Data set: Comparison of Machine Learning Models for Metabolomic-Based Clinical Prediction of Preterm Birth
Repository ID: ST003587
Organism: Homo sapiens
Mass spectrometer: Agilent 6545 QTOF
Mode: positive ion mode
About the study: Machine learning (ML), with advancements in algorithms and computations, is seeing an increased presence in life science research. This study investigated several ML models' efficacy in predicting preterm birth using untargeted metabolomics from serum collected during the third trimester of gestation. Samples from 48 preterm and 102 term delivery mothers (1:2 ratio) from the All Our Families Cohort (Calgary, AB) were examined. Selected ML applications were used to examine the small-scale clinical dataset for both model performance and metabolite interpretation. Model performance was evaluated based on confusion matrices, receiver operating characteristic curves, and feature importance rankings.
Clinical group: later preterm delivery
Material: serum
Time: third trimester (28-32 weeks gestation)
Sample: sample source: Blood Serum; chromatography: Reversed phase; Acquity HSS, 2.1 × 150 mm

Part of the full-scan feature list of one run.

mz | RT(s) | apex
202.180 | 232 | 9.3e2
370.105 | 232 | 5.8e2
524.281 | 233 | 5.6e2
225.073 | 233 | 2.4e3
307.127 | 233 | 1.2e3
138.091 | 234 | 2.8e3
309.181 | 234 | 8.1e2
171.065 | 234 | 3.4e3
134.546 | 234 | 9.8e2
90.091 | 234 | 9.4e2
104.536 | 234 | 8.6e2
273.064 | 234 | 8.0e2
125.523 | 234 | 7.3e2
308.109 | 234 | 7.0e2
250.083 | 234 | 6.5e2
233.125 | 234 | 2.4e3
289.151 | 234 | 8.5e2
215.028 | 234 | 7.7e2
330.177 | 235 | 1.4e3
191.043 | 235 | 1.0e3
240.158 | 235 | 9.9e2
243.119 | 235 | 2.1e3
125.107 | 235 | 2.5e3
88.039 | 235 | 1.8e3
295.132 | 235 | 1.1e3
208.094 | 235 | 1.1e3
374.203 | 236 | 3.1e3
179.127 | 236 | 8.7e2
147.041 | 236 | 3.4e3
289.124 | 236 | 2.4e3
194.117 | 236 | 1.2e3
521.295 | 236 | 7.1e2
125.541 | 236 | 6.4e2
224.091 | 237 | 1.6e3
265.153 | 237 | 1.2e3
191.029 | 237 | 1.0e3
247.078 | 237 | 3.1e3
182.114 | 237 | 1.7e3
303.131 | 237 | 1.3e3
176.068 | 237 | 1.2e3
344.226 | 237 | 9.8e2
148.562 | 237 | 8.4e2
172.097 | 237 | 6.6e2
101.020 | 237 | 4.4e3
105.033 | 237 | 2.4e3
206.012 | 237 | 2.1e3
170.081 | 237 | 1.7e3
77.038 | 237 | 8.0e2
256.116 | 237 | 5.9e2
101.522 | 237 | 5.9e2
144.042 | 237 | 5.7e2
80.507 | 238 | 1.9e3
320.124 | 238 | 1.1e3
345.176 | 238 | 7.5e2
255.169 | 238 | 7.2e2
124.076 | 238 | 1.5e3
121.534 | 238 | 7.5e2
343.030 | 238 | 6.3e2
291.167 | 238 | 3.6e3
257.098 | 238 | 1.1e3
404.214 | 239 | 2.4e3
229.141 | 239 | 7.7e2
218.138 | 239 | 7.7e2
214.045 | 239 | 7.6e2
183.101 | 239 | 4.4e3
203.028 | 239 | 1.4e3
529.295 | 239 | 9.6e2
499.251 | 239 | 8.4e2
589.319 | 239 | 2.4e3
388.219 | 239 | 2.0e3
478.250 | 239 | 1.2e3
205.083 | 239 | 9.2e2
119.523 | 239 | 6.5e2
137.534 | 240 | 9.4e2
183.062 | 240 | 8.7e2
501.266 | 240 | 8.0e2
559.308 | 240 | 2.4e3
151.073 | 240 | 1.8e3
764.429 | 240 | 1.6e3
654.346 | 240 | 1.3e3
158.047 | 240 | 1.2e3
265.104 | 240 | 1.2e3
127.039 | 240 | 1.0e3
112.515 | 240 | 7.2e2
284.159 | 240 | 6.2e2
199.057 | 240 | 3.3e3
167.031 | 240 | 1.3e3
182.995 | 240 | 1.0e3
305.147 | 240 | 8.4e2
839.449 | 241 | 8.8e2
557.293 | 241 | 6.3e2
229.001 | 241 | 5.8e2
290.159 | 241 | 3.7e3
179.067 | 241 | 3.7e3
363.161 | 241 | 1.6e3
386.203 | 241 | 1.4e3
612.334 | 241 | 8.5e2
595.327 | 241 | 7.4e2
226.107 | 241 | 7.0e2
728.381 | 241 | 1.1e3
261.067 | 241 | 5.7e2
253.104 | 242 | 3.0e3
180.099 | 242 | 2.0e3
700.387 | 242 | 2.8e3
210.043 | 242 | 6.8e2
154.122 | 242 | 6.5e2
307.161 | 242 | 6.1e2
594.324 | 242 | 2.1e3
275.143 | 242 | 1.9e3
667.376 | 242 | 9.6e2
128.070 | 242 | 6.4e2
196.058 | 243 | 2.6e3
283.114 | 243 | 9.7e2
156.081 | 243 | 3.4e3
251.088 | 243 | 1.4e3
213.073 | 243 | 3.4e3
524.282 | 243 | 1.4e3
189.049 | 243 | 1.2e3
218.076 | 243 | 1.1e3
463.289 | 243 | 7.8e2
308.688 | 243 | 6.9e2
218.039 | 243 | 5.9e2
174.112 | 244 | 2.2e3
616.368 | 244 | 9.6e2
155.106 | 244 | 1.2e3
165.048 | 244 | 1.1e3
284.184 | 244 | 6.9e2
147.030 | 245 | 1.3e3
97.065 | 245 | 1.2e3
95.085 | 245 | 1.1e3
100.075 | 245 | 1.0e3
192.100 | 245 | 6.6e2
366.237 | 245 | 2.9e3
211.057 | 245 | 2.3e3
169.085 | 245 | 1.3e3
275.079 | 245 | 8.1e2
115.040 | 245 | 6.4e2
219.098 | 246 | 1.1e3
204.123 | 246 | 6.8e2
449.243 | 246 | 5.6e2
414.199 | 246 | 8.7e2
128.106 | 246 | 7.2e2
218.969 | 246 | 1.7e3
185.078 | 247 | 4.0e3
259.114 | 247 | 2.2e3
255.120 | 247 | 1.4e3
441.245 | 247 | 1.3e3
127.039 | 247 | 1.3e3
254.174 | 247 | 7.8e2
317.206 | 247 | 2.3e3
113.023 | 247 | 8.9e2
237.073 | 247 | 5.7e2
227.125 | 247 | 1.6e3
243.138 | 247 | 6.5e2
255.083 | 247 | 6.2e2
177.050 | 247 | 5.9e2
127.055 | 248 | 1.7e3
260.165 | 248 | 1.2e3
161.560 | 248 | 1.0e3
121.101 | 248 | 7.9e2
116.106 | 248 | 5.6e2
209.127 | 248 | 1.2e3
203.138 | 249 | 3.2e3
251.124 | 249 | 1.8e3
186.068 | 249 | 1.0e3
472.241 | 249 | 5.8e2
344.193 | 249 | 4.4e3
202.083 | 249 | 1.5e3
141.091 | 249 | 1.5e3
123.091 | 249 | 8.1e2
391.202 | 250 | 1.5e3
189.050 | 250 | 2.7e3
127.074 | 250 | 1.6e3
202.596 | 250 | 8.2e2
221.128 | 250 | 2.6e3
183.033 | 250 | 1.2e3
112.533 | 250 | 9.0e2
99.080 | 250 | 7.8e2
103.528 | 250 | 6.6e2
173.080 | 250 | 6.5e2
207.108 | 251 | 4.0e3
253.153 | 251 | 1.6e3
257.098 | 251 | 1.6e3
152.036 | 251 | 1.0e3
221.077 | 251 | 6.4e2
263.051 | 251 | 6.7e2
309.081 | 251 | 5.8e2
172.549 | 251 | 6.3e2
165.052 | 252 | 2.0e3
105.033 | 252 | 1.5e3
550.259 | 252 | 8.4e2
160.133 | 252 | 8.4e2
195.063 | 252 | 7.4e2
202.047 | 252 | 6.7e2
333.147 | 252 | 2.3e3
180.066 | 252 | 1.3e3
372.497 | 252 | 1.1e3
125.059 | 252 | 1.0e3
291.167 | 252 | 9.3e2
345.177 | 252 | 6.7e2
191.029 | 253 | 9.9e2
392.201 | 253 | 6.1e2
193.143 | 253 | 1.7e3
227.149 | 253 | 1.4e3
407.187 | 253 | 8.2e2
148.562 | 254 | 1.6e3
128.048 | 254 | 6.8e2
139.006 | 254 | 5.9e2
123.080 | 254 | 3.1e3
312.136 | 254 | 1.7e3
301.095 | 254 | 1.2e3
116.550 | 254 | 6.2e2
778.445 | 254 | 6.1e2
714.402 | 254 | 5.7e2
311.885 | 254 | 3.1e3
235.094 | 254 | 3.1e3
626.350 | 254 | 2.9e3
811.455 | 254 | 2.5e3
402.862 | 254 | 2.4e3
622.763 | 254 | 1.9e3
625.771 | 254 | 1.4e3
364.221 | 254 | 1.1e3
513.302 | 254 | 7.9e2
610.320 | 254 | 7.4e2
116.106 | 254 | 7.1e2
636.761 | 254 | 6.0e2
420.835 | 254 | 5.9e2
453.244 | 254 | 5.8e2
217.097 | 255 | 1.9e3
521.749 | 255 | 1.1e3
166.085 | 255 | 7.3e2
294.085 | 255 | 6.5e2
633.753 | 255 | 6.4e2
120.080 | 255 | 5.8e2
428.160 | 255 | 5.7e2
353.490 | 255 | 1.6e3
671.379 | 255 | 8.6e2
765.418 | 255 | 1.3e3
129.091 | 255 | 1.2e3
723.402 | 255 | 1.1e3
697.797 | 255 | 1.1e3
812.458 | 255 | 1.0e3
463.529 | 256 | 4.3e3
686.807 | 256 | 4.0e3
347.898 | 256 | 2.8e3
253.140 | 256 | 1.5e3
694.789 | 256 | 1.3e3
950.517 | 256 | 6.8e2
450.880 | 256 | 3.0e3
670.376 | 256 | 2.5e3
434.518 | 256 | 2.3e3
705.392 | 256 | 1.9e3
348.149 | 256 | 1.9e3
635.350 | 256 | 1.9e3
668.361 | 256 | 8.5e2
504.777 | 256 | 7.3e2
229.104 | 256 | 2.4e3
643.291 | 256 | 2.2e3
751.427 | 256 | 2.1e3
421.869 | 256 | 1.4e3
326.140 | 256 | 1.4e3
326.391 | 256 | 9.2e2
698.298 | 256 | 8.6e2
513.236 | 256 | 7.1e2
651.273 | 256 | 6.8e2
231.058 | 256 | 6.1e2
468.852 | 256 | 6.0e2
555.312 | 256 | 5.8e2
175.072 | 256 | 5.8e2
498.275 | 257 | 6.3e2
654.282 | 257 | 6.1e2
525.550 | 257 | 5.7e2
245.135 | 257 | 3.0e3
207.062 | 257 | 2.2e3
768.847 | 257 | 2.2e3
287.143 | 257 | 9.1e2
179.154 | 257 | 7.3e2
162.128 | 257 | 6.8e2
152.070 | 257 | 6.3e2
889.513 | 257 | 5.7e2
394.665 | 257 | 5.6e2
520.228 | 257 | 7.7e2
361.151 | 257 | 6.8e2
512.901 | 257 | 6.2e2
727.435 | 257 | 6.0e2
505.273 | 257 | 5.9e2
653.367 | 258 | 1.9e3
205.083 | 258 | 1.8e3
227.089 | 258 | 1.7e3
208.094 | 258 | 1.6e3
177.051 | 258 | 1.3e3
706.394 | 258 | 7.8e2
273.130 | 258 | 7.6e2
269.098 | 258 | 6.1e2
109.064 | 258 | 5.8e2
737.418 | 258 | 2.3e3
243.119 | 258 | 9.2e2
169.086 | 258 | 2.4e3
234.109 | 258 | 2.0e3
135.080 | 258 | 1.6e3
224.127 | 258 | 6.8e2
552.313 | 259 | 1.4e3
254.174 | 259 | 1.2e3
195.098 | 259 | 3.2e3
363.197 | 259 | 3.1e3
255.120 | 259 | 1.6e3
123.091 | 259 | 8.8e2
109.101 | 259 | 8.7e2
215.022 | 259 | 8.6e2
194.115 | 259 | 5.8e2
923.526 | 259 | 1.1e3
441.738 | 259 | 8.5e2
313.151 | 259 | 6.5e2
127.040 | 259 | 6.2e2
432.278 | 259 | 6.1e2
738.421 | 260 | 8.8e2
271.114 | 260 | 8.2e2
210.043 | 260 | 7.8e2
638.300 | 260 | 7.2e2
456.248 | 260 | 1.4e3
560.311 | 260 | 9.9e2
509.272 | 260 | 7.9e2
450.743 | 260 | 6.2e2
781.444 | 260 | 2.4e3
766.301 | 260 | 1.2e3
211.132 | 260 | 1.1e3
196.050 | 260 | 6.6e2
503.206 | 260 | 6.2e2
386.142 | 260 | 6.2e2
496.549 | 261 | 2.1e3
174.068 | 261 | 1.5e3
507.195 | 261 | 1.4e3
876.484 | 261 | 1.1e3
514.520 | 261 | 1.1e3
386.204 | 261 | 8.9e2
380.648 | 261 | 8.4e2
834.470 | 261 | 6.7e2
760.287 | 261 | 6.5e2
418.229 | 261 | 6.3e2
752.302 | 261 | 4.1e3
755.311 | 261 | 3.3e3
156.081 | 261 | 2.9e3
214.105 | 261 | 2.5e3
763.293 | 261 | 1.4e3
779.431 | 261 | 8.7e2
771.276 | 261 | 7.3e2
386.393 | 261 | 6.8e2
987.556 | 261 | 6.8e2
777.292 | 261 | 5.8e2
989.565 | 261 | 2.6e3
283.114 | 261 | 9.3e2
774.284 | 261 | 8.4e2
263.149 | 261 | 7.1e2
506.859 | 261 | 6.5e2
154.086 | 262 | 2.1e3
862.494 | 262 | 1.7e3
196.094 | 262 | 1.3e3
746.418 | 262 | 1.1e3
377.407 | 262 | 6.3e2
380.899 | 262 | 5.7e2
763.434 | 262 | 4.1e3
400.219 | 262 | 1.2e3
620.340 | 262 | 8.3e2
583.310 | 262 | 8.1e2
217.098 | 262 | 7.5e2
156.102 | 262 | 7.0e2
560.808 | 262 | 6.8e2
545.268 | 262 | 6.1e2
166.123 | 263 | 2.7e3
990.568 | 263 | 1.2e3
816.460 | 263 | 1.2e3
120.055 | 263 | 1.1e3
615.846 | 263 | 6.4e2
721.388 | 263 | 6.0e2
213.110 | 263 | 4.0e3
892.512 | 263 | 1.1e3
456.259 | 263 | 6.8e2
173.107 | 263 | 6.3e2
451.214 | 263 | 5.8e2
303.140 | 264 | 2.3e3
430.746 | 264 | 6.1e2
764.436 | 264 | 1.7e3
235.070 | 264 | 1.4e3
419.755 | 264 | 1.2e3
377.175 | 264 | 9.0e2
269.186 | 264 | 6.6e2
477.305 | 265 | 2.5e3
161.057 | 265 | 8.1e2
506.276 | 265 | 1.4e3
666.380 | 265 | 6.3e2
136.075 | 265 | 6.0e2
505.871 | 265 | 1.7e3
750.319 | 265 | 1.2e3
493.222 | 265 | 9.2e2
528.288 | 265 | 7.6e2
609.789 | 266 | 3.0e3
172.133 | 266 | 7.5e2
427.753 | 266 | 5.7e2
497.271 | 266 | 2.2e3
709.409 | 266 | 8.1e2
